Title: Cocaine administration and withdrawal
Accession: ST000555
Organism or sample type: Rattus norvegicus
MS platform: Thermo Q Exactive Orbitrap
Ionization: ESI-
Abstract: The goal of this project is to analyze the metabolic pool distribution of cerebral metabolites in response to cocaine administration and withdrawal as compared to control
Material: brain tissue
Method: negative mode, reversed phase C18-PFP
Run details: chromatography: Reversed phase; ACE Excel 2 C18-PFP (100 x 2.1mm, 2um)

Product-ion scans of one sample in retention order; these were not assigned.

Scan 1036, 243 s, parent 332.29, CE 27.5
Mass	int (%)
245.09	100.0
211.04	15.0
246.21	9.5
167.07	4.3

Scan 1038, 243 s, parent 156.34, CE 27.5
Mass	int (%)
156.29	100.0
137.15	0.8
127.89	0.5
110.90	0.4
125.87	0.3
113.01	0.1
101.09	0.1

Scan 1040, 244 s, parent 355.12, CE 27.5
Mass	int (%)
311.15	100.0
237.01	25.9
193.11	4.5
267.23	3.4

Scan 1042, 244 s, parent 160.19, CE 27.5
Mass	int (%)
159.15	100.0
160.18	16.9

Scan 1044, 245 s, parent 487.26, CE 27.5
Mass	int (%)
469.33	100.0
324.22	88.5
167.04	77.7
468.49	61.9
442.32	47.2
443.07	31.1
454.23	27.9
380.94	19.2
426.20	18.0
325.33	15.2
424.18	14.6
428.04	14.5
323.25	13.7
460.14	13.5
366.18	13.2
348.05	12.3
359.33	12.0
445.88	12.0
351.83	11.5
400.68	9.9
167.81	9.2
459.34	9.0

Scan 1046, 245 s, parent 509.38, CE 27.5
Mass	int (%)
491.21	100.0
389.31	31.0
492.24	22.7
390.21	10.0
473.16	6.7
474.27	3.7

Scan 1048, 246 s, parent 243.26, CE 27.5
Mass	int (%)
78.89	100.0
198.05	6.5
225.07	5.7
198.97	3.1

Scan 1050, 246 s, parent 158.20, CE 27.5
Mass	int (%)
158.17	100.0
138.99	0.7
113.06	0.7

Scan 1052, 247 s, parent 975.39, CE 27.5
Mass	int (%)
487.29	100.0
567.34	36.1

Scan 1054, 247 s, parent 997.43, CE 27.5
Mass	int (%)
589.18	100.0
509.28	26.4

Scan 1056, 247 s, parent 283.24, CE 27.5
Mass	int (%)
221.19	100.0
265.19	68.0
222.29	14.4
266.15	10.2

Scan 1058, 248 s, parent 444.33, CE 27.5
Mass	int (%)
400.29	100.0
426.27	42.4
314.20	36.3
401.32	29.9
224.94	27.6
399.57	16.7
425.23	10.5
382.25	9.5
427.24	9.2
181.01	9.2
315.21	8.5
145.94	8.4
305.35	4.8
128.01	4.7
194.10	4.5
226.07	4.0
271.33	3.8

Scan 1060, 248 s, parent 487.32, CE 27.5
Mass	int (%)
444.09	100.0
443.15	92.5
324.24	90.4
470.33	81.3
469.31	77.4
442.14	53.8
468.10	38.7
326.36	36.0
359.10	34.4
323.38	30.7
437.96	28.8
357.14	25.7
296.25	23.4
456.70	22.9
456.00	19.9
341.02	18.8
447.21	18.8
412.20	18.1
368.41	18.0
423.08	17.9
396.09	16.7
429.74	16.2

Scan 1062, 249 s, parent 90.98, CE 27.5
Mass	int (%)
91.00	100.0
70.97	7.9
59.04	4.3
88.86	3.1

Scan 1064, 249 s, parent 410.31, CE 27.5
Mass	int (%)
392.21	100.0
281.18	80.4
393.28	16.7
128.02	14.7
366.27	13.1
282.28	12.4
305.31	3.8

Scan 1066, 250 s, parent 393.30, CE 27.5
Mass	int (%)
313.21	100.0
314.21	19.0

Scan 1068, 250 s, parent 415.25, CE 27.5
Mass	int (%)
371.08	100.0
355.19	33.1
372.12	31.5
397.17	19.5
338.08	10.7
356.15	5.8
396.17	5.6
295.07	4.0
398.04	3.2
353.06	3.1
400.06	3.0

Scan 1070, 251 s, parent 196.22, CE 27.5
Mass	int (%)
96.92	100.0
95.90	3.1

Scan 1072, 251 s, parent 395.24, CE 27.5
Mass	int (%)
314.22	100.0
313.25	27.5
315.24	14.9

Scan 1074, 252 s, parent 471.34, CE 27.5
Mass	int (%)
396.26	100.0
427.36	58.5
409.38	49.6
453.31	45.3
352.27	44.8
356.26	26.7
397.40	19.8
454.31	12.3
339.30	11.9
414.23	11.3
410.25	11.0
353.32	8.7
428.38	8.2
426.74	7.7
357.27	7.3
381.18	5.1
452.25	4.2
378.23	3.9
334.34	3.8

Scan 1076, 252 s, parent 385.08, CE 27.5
Mass	int (%)
305.04	100.0
306.14	20.5

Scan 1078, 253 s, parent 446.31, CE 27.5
Mass	int (%)
428.05	100.0
402.27	46.9
127.97	25.5
273.20	21.0
429.20	19.0
317.25	15.7
406.95	9.7
146.08	8.8
403.38	8.7
401.24	6.0
384.35	4.3
316.51	4.0
274.34	3.1

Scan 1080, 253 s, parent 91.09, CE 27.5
Mass	int (%)
91.00	100.0
70.94	10.1
89.00	4.4
58.96	4.3

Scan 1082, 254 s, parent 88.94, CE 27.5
Mass	int (%)
89.00	100.0

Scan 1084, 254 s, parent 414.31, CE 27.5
Mass	int (%)
396.24	100.0
339.28	62.8
352.33	50.2
370.39	36.9
397.28	27.2
321.21	17.3
340.28	13.7
353.34	13.4
357.27	10.4
354.98	9.8
277.27	9.6
371.42	8.1
338.20	5.1
294.18	3.7
378.27	3.1

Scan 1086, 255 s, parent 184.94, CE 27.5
Mass	int (%)
141.01	100.0
167.02	92.1
185.16	49.3
88.95	46.9
140.16	20.9
97.09	18.5
68.84	17.8
122.83	16.8
166.02	16.7
91.98	15.8
152.89	14.5
154.96	14.0
115.12	13.8
125.05	9.4
160.85	8.2
163.93	8.1
126.99	6.6
157.13	6.6
86.88	6.3
139.16	5.8
109.83	4.8
108.96	4.3

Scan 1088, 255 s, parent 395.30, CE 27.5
Mass	int (%)
314.33	100.0
351.13	77.0
376.15	69.7
313.38	68.2
377.23	65.9
265.21	64.9
378.18	25.2
327.18	21.1
245.02	19.5
352.02	19.0
301.38	18.3
333.26	17.4
379.34	15.2
266.09	15.1
322.90	11.0
334.30	10.9
373.50	10.2
176.17	10.1
294.26	9.8
336.29	9.3
319.23	9.0
315.37	7.7

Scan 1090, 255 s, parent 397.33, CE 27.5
Mass	int (%)
353.33	100.0
354.19	33.4
352.53	24.7
291.28	22.8
316.60	20.7
365.52	17.1
378.23	15.1
324.19	11.0
311.47	10.6
266.24	8.6
336.88	7.7
374.44	7.6
375.27	7.5
267.16	7.1
379.37	7.0
265.06	5.8
315.28	5.3
321.25	5.0
279.79	4.9
351.24	4.9
350.00	4.8
160.81	4.6

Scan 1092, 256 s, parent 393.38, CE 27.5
Mass	int (%)
313.24	100.0
314.34	21.0
374.23	5.3
375.14	5.1
376.20	4.4
348.25	3.6
349.22	3.4

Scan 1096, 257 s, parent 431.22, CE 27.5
Mass	int (%)
159.95	100.0
304.17	32.9
288.11	14.3
386.89	14.2
386.14	12.6
160.98	11.4
162.03	10.2
412.15	9.6
391.07	8.9
305.09	8.4
413.23	7.9
325.20	7.8
388.10	6.7
285.16	6.2
394.66	5.5
244.01	5.1
384.23	5.1
368.28	5.1
356.22	4.5
372.23	4.5
355.28	4.4
414.27	4.3

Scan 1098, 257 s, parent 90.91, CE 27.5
Mass	int (%)
90.94	100.0
70.93	9.4
58.96	6.8
88.95	2.8

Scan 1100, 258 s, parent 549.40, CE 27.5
Mass	int (%)
463.33	100.0
487.29	71.8
531.39	43.6
464.51	26.0
488.43	19.5
532.51	18.4
530.76	7.2
506.12	3.7
475.38	3.7
233.22	3.4

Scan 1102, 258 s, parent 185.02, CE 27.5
Mass	int (%)
166.99	100.0
185.10	34.2
141.09	30.5
88.95	22.0
138.89	20.5
140.00	20.0
166.38	16.6
152.98	8.8
97.00	7.4
123.10	4.9

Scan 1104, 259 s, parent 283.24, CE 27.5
Mass	int (%)
239.09	100.0
264.15	3.9
240.13	3.8

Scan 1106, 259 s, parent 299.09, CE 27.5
Mass	int (%)
224.15	100.0
237.16	26.5
254.96	26.0
281.12	10.8
131.06	6.7
282.98	6.4
184.91	6.2
113.06	5.2
211.16	4.7
225.15	4.0
281.99	3.3

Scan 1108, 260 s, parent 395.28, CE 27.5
Mass	int (%)
350.95	100.0
376.11	61.1
377.04	50.9
199.87	30.6
378.18	30.5
352.24	28.6
310.15	22.2
394.95	19.8
166.99	17.4
348.39	17.3
139.12	16.7
297.13	16.6
251.37	16.3
289.21	16.3
362.30	14.7
153.87	13.3
344.85	13.1
313.49	12.6
245.19	12.6
253.95	11.9
349.75	11.4
358.20	11.3

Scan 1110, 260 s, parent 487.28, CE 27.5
Mass	int (%)
361.25	100.0
469.37	52.8
383.29	27.8
345.29	26.9
380.33	23.7
443.12	21.5
468.24	21.2
464.90	20.0
445.22	19.2
289.15	16.3
470.37	13.7
362.52	12.8
454.14	12.0
455.20	11.6
387.56	10.6
390.39	10.4
450.50	9.5
386.82	9.0
466.39	8.2
444.15	7.7
269.29	7.4
442.13	5.9

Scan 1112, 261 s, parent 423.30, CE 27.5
Mass	int (%)
405.04	100.0
154.05	92.3
404.17	89.6
406.08	72.9
379.24	68.9
378.18	58.9
407.09	45.4
380.22	45.1
390.23	40.7
400.21	35.7
361.09	33.2
391.30	29.3
335.22	28.4
382.22	25.8
395.18	24.7
365.21	22.3
296.99	21.4
333.85	17.9
392.82	16.1
319.80	16.0
423.33	14.2
166.94	12.2

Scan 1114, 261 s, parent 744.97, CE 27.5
Mass	int (%)
735.31	100.0
734.65	37.8
703.65	8.5
699.54	4.1
697.01	4.0
732.92	4.0
704.46	3.8
709.49	3.8

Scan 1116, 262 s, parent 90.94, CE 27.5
Mass	int (%)
91.03	100.0
70.94	4.8
88.97	4.5
58.98	2.9

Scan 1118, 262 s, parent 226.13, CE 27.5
Mass	int (%)
184.04	100.0
185.04	6.2
182.16	5.8
181.11	3.3

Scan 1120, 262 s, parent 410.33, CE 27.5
Mass	int (%)
281.15	100.0
392.16	87.3
128.01	19.3
393.33	18.7
282.12	14.6
366.09	12.7
391.54	12.6
364.93	6.1
367.06	5.2
252.05	4.8

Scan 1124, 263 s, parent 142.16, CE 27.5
Mass	int (%)
142.14	100.0
126.99	3.7
133.16	2.5
113.07	2.0
97.04	1.9
123.02	1.8
125.06	1.3
70.85	1.2
98.99	1.0
113.92	0.9
124.09	0.9
97.93	0.8
86.08	0.5

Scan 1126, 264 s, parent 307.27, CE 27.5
Mass	int (%)
259.19	100.0
261.19	90.0
260.34	24.2
262.20	12.7
262.94	10.3
279.02	7.7
289.17	6.0
233.17	4.9
245.22	3.9
257.20	3.5

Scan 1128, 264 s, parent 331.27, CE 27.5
Mass	int (%)
287.11	100.0
269.11	56.7
161.98	33.7
313.18	28.0
243.13	21.9
288.27	19.8
270.20	14.5
314.17	6.4
189.13	5.1
244.25	5.1

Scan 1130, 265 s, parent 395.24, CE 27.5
Mass	int (%)
350.32	100.0
351.04	90.4
377.23	68.4
376.06	49.9
233.31	42.1
352.21	37.2
378.13	32.4
323.12	31.1
363.20	28.7
372.62	28.2
366.43	28.0
251.46	26.1
307.28	25.2
315.32	24.6
236.91	23.6
306.18	21.5
359.07	19.8
320.20	19.5
249.23	18.9
154.14	18.7
317.28	18.5
334.36	18.2

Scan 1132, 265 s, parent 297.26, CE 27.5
Mass	int (%)
235.21	100.0
279.14	53.3
236.20	18.6
278.30	11.0
280.19	8.9

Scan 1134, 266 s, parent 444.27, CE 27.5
Mass	int (%)
426.25	100.0
146.00	82.0
400.30	65.5
315.24	60.0
127.92	38.5
427.26	37.5
271.35	19.3
401.34	18.8
314.42	18.2
253.21	9.4
225.00	8.3
399.18	7.9
382.21	6.4
272.25	6.3
425.20	5.6
316.29	5.1
147.03	4.8
319.30	3.8
194.09	3.6
422.99	3.4
349.11	3.2
339.15	3.2

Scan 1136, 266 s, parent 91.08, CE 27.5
Mass	int (%)
90.96	100.0
70.91	7.9
58.99	7.9
88.92	3.4

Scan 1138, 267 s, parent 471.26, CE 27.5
Mass	int (%)
452.35	100.0
341.53	86.0
426.62	85.3
453.30	69.3
428.30	66.9
454.29	51.6
396.20	50.1
409.21	48.2
153.90	44.6
410.37	37.4
333.29	31.7
427.44	30.1
449.78	29.5
401.08	29.4
455.15	28.4
385.23	25.5
412.31	22.7
162.28	21.2
397.08	21.1
391.42	20.9
356.25	20.6
373.17	19.8

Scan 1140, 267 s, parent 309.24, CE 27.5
Mass	int (%)
247.24	100.0
291.18	52.6
248.30	14.2
292.20	9.9
265.22	5.4

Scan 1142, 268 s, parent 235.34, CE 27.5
Mass	int (%)
78.88	100.0
220.16	52.7
190.91	27.7
216.45	9.7
217.19	6.9
181.52	6.2
194.86	5.9
208.25	5.2
165.10	4.9
191.91	4.9
213.12	4.5
169.05	4.4
182.14	4.2
177.07	3.6
190.10	3.5
206.99	3.1
140.87	3.0

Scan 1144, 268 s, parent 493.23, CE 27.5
Mass	int (%)
475.16	100.0
476.28	42.7
373.24	32.0
449.22	17.9
450.26	8.3
448.23	6.7
430.77	6.6
454.27	4.6
477.37	4.3
350.27	4.2
326.13	4.1
461.14	3.9
329.36	3.7
402.29	3.7
327.21	3.6
444.72	3.6
313.23	3.2

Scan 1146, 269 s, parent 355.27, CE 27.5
Mass	int (%)
311.18	100.0
161.95	28.7
312.25	9.8
193.24	6.4
237.16	3.3

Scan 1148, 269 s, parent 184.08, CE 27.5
Mass	int (%)
138.93	100.0
88.94	47.5
165.01	38.9
141.10	18.1
140.11	11.4
152.99	10.8
123.07	8.3
167.90	7.4
100.74	6.5
137.14	5.8
109.40	5.4
93.20	4.5
92.07	4.4
183.98	4.2
98.14	4.0
143.30	3.6
167.08	3.3
166.08	3.2
157.00	3.2

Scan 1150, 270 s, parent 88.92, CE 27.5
Mass	int (%)
88.91	100.0

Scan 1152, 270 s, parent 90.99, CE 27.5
Mass	int (%)
91.01	100.0
70.92	6.4
58.91	4.1
88.92	3.0

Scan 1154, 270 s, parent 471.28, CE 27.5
Mass	int (%)
453.30	100.0
396.31	31.2
454.34	22.1
397.63	16.8
427.21	12.1
452.31	10.1
426.36	6.8
395.55	6.0
357.22	5.2
448.13	5.2
432.35	4.9
394.84	4.8
195.01	4.5
428.04	4.5
341.18	4.5
449.01	4.4
390.55	4.3
384.32	3.4
356.27	3.4
343.31	3.4
308.09	3.1
351.19	3.1

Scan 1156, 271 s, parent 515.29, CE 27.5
Mass	int (%)
497.30	100.0
411.22	29.7
498.25	23.4
412.31	7.5
393.24	3.6

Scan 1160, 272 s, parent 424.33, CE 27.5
Mass	int (%)
406.23	100.0
295.15	70.3
379.27	55.6
380.39	32.9
407.28	23.7
127.91	21.2
296.29	14.3
381.36	5.2
